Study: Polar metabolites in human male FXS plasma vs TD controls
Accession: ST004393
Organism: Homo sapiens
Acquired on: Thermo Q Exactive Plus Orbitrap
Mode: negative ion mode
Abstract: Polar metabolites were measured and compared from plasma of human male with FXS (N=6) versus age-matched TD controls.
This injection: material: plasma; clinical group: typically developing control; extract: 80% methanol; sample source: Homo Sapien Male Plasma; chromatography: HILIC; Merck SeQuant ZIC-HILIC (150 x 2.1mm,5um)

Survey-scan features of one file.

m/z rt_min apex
82.028 4.04 1.3e6
124.050 4.04 8.5e5
172.957 4.08 4.8e6
91.029 4.11 1.4e6
134.046 4.13 4.1e6
154.946 4.13 2.1e6
131.035 4.13 1.4e6
94.979 4.16 1.0e7
103.039 4.16 3.3e6
165.041 4.20 2.5e6
87.007 4.23 1.8e6
134.046 4.27 4.2e6
92.974 4.27 1.3e6
154.946 4.32 2.2e6
110.974 4.32 2.0e6
131.035 4.37 1.6e6
89.023 4.40 1.4e6
94.979 4.42 1.1e7
232.924 4.42 1.2e6
222.991 4.44 1.9e6
82.953 4.49 4.1e6
194.045 4.49 1.1e6
134.046 4.56 4.3e6
84.950 4.56 3.2e6
91.029 4.59 1.7e6
121.051 4.59 1.5e6
131.035 4.59 1.4e6
105.045 4.59 1.1e6
128.034 4.59 9.7e5
94.979 4.61 1.2e7
82.953 4.61 8.7e6
91.029 4.66 1.5e6
112.050 4.68 1.2e7
83.024 4.68 3.0e6
82.028 4.68 1.3e6
181.050 4.70 5.9e6
128.034 4.70 1.0e6
131.035 4.75 1.1e6
111.019 4.80 1.1e6
343.073 4.80 8.9e5
134.046 4.82 4.3e6
164.071 4.85 1.2e7
243.062 4.85 1.0e6
338.037 4.87 1.0e6
94.979 4.94 1.5e7
103.039 4.94 2.2e6
89.023 4.97 4.3e6
83.024 5.04 3.5e6
109.039 5.04 3.4e6
131.035 5.04 1.5e6
148.051 5.04 1.3e6
133.051 5.04 1.0e6
154.946 5.06 3.5e6
160.061 5.06 1.0e6
90.026 5.09 9.8e5
94.979 5.13 1.5e7
172.957 5.13 8.1e6
232.924 5.13 1.9e6
173.957 5.13 8.8e5
134.046 5.16 4.8e6
90.026 5.16 1.3e6
131.035 5.18 1.2e6
128.034 5.18 8.8e5
89.023 5.21 3.5e7
130.086 5.28 1.2e7
146.965 5.28 2.3e6
130.086 5.35 1.3e7
106.040 5.35 1.0e7
134.046 5.35 4.6e6
131.035 5.35 1.5e6
133.051 5.35 9.7e5
181.036 5.37 4.5e6
94.979 5.52 1.5e7
134.046 5.52 4.7e6
132.056 5.52 3.2e6
109.039 5.54 2.7e6
83.024 5.54 2.6e6
91.029 5.54 1.6e6
92.024 5.54 1.2e6
82.028 5.54 1.2e6
148.051 5.54 1.2e6
151.006 5.59 9.9e5
119.034 5.59 9.7e5
197.067 5.61 2.2e6
128.034 5.64 2.0e7
302.001 5.64 1.7e6
126.904 5.64 1.6e6
237.091 5.64 8.8e5
94.979 5.66 1.9e7
76.969 5.71 5.4e6
134.046 5.71 4.9e6
133.013 5.71 1.2e6
148.043 5.75 3.5e6
322.009 5.76 9.1e5
154.946 5.78 3.3e6
203.082 5.80 7.6e6
377.048 5.80 1.0e6
172.957 5.82 8.5e6
144.029 5.82 1.5e6
126.018 5.82 9.4e5
